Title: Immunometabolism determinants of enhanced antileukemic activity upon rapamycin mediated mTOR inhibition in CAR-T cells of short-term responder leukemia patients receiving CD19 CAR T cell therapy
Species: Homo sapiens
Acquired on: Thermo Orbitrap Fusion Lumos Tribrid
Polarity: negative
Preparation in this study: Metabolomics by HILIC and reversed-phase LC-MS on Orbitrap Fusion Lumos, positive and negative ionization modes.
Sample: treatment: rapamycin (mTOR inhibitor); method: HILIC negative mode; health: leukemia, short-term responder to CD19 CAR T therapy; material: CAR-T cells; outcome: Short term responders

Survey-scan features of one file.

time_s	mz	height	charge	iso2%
513	171.889	5.0e4	-	-
513	97.965	4.3e4	-	-
513	155.866	5.1e5	-	-
513	168.836	3.8e5	-	-
513	213.017	3.8e5	1	-
513	239.905	3.8e5	1	57
513	194.906	3.6e5	-	-
513	172.831	3.1e5	-	-
513	260.071	2.4e5	1	-
513	169.834	1.9e5	-	-
513	275.036	1.7e5	-	-
513	788.546	1.7e5	1	14
513	167.837	1.6e5	-	-
513	201.802	1.5e5	-	-
513	174.829	1.4e5	-	-
513	195.045	1.4e5	-	-
513	329.153	1.4e5	-	-
513	228.028	1.3e5	-	-
513	198.017	1.2e5	-	-
513	371.105	1.2e5	-	-
513	176.039	1.0e5	-	-
513	174.840	1.0e5	-	-
513	191.020	9.8e4	-	-
513	154.869	9.8e4	-	-
513	138.890	9.6e4	-	-
513	137.987	9.6e4	-	-
513	172.843	9.5e4	-	-
513	211.001	9.3e4	-	-
513	171.832	8.8e4	-	-
513	398.104	7.8e4	-	-
513	193.815	7.4e4	-	-
513	215.861	7.1e4	-	-
513	157.863	7.0e4	-	-
513	277.033	6.5e4	-	-
513	276.978	6.5e4	-	-
513	300.068	5.9e4	-	-
513	210.017	5.8e4	-	-
513	292.061	5.7e4	-	-
513	156.866	5.4e4	-	-
513	229.012	5.2e4	-	-
513	231.028	5.0e4	-	-
513	261.955	4.7e4	-	-
513	373.102	4.5e4	-	-
513	176.826	4.3e4	-	-
513	224.068	4.3e4	-	-
513	179.841	4.3e4	-	-
513	220.971	4.3e4	-	-
514	94.925	4.8e5	-	-
514	128.999	3.8e5	-	-
514	223.029	3.7e5	-	-
514	144.870	3.0e5	-	-
514	146.867	2.9e5	-	-
514	225.026	2.9e5	-	-
514	130.996	2.5e5	-	-
514	164.839	2.3e5	-	-
514	162.842	2.3e5	-	-
514	261.892	1.7e5	-	-
514	166.836	1.2e5	-	-
514	227.023	1.1e5	-	-
514	108.902	1.0e5	-	-
514	148.864	8.3e4	-	-
514	96.922	7.7e4	-	-
514	78.959	7.4e4	-	-
514	297.869	7.4e4	-	-
514	299.866	6.8e4	-	-
514	110.899	6.4e4	-	-
514	219.855	5.6e4	-	-
514	261.813	4.3e4	-	-
515	259.816	3.0e5	-	-
515	96.970	1.9e5	-	-
515	116.004	7.7e4	-	-
515	256.822	6.7e4	-	-
515	253.827	6.2e4	-	-
515	258.819	6.1e4	-	-
515	219.845	9.4e4	-	-
515	221.842	6.2e4	-	-
515	118.001	5.1e4	-	-
516	210.931	9.1e4	-	-
517	252.942	4.2e4	-	-
518	174.964	6.8e4	-	-
520	87.009	1.2e5	-	-
520	193.979	1.0e5	-	-
520	198.954	6.8e4	-	-
521	125.946	8.0e4	-	-
521	123.949	7.7e4	-	-
521	106.923	5.1e4	-	-
521	144.970	6.9e4	-	-
522	87.973	2.6e5	-	-
522	140.976	2.1e5	-	-
522	142.973	2.1e5	-	-
522	89.970	1.7e5	-	-
522	195.976	1.3e5	-	-
522	74.940	1.1e5	-	-
522	197.973	6.4e4	-	-
522	108.920	5.0e4	-	-
522	132.868	3.4e5	-	-
522	134.866	3.2e5	-	-
522	151.071	1.5e5	-	-
522	121.044	1.2e5	-	-
522	136.863	1.0e5	-	-
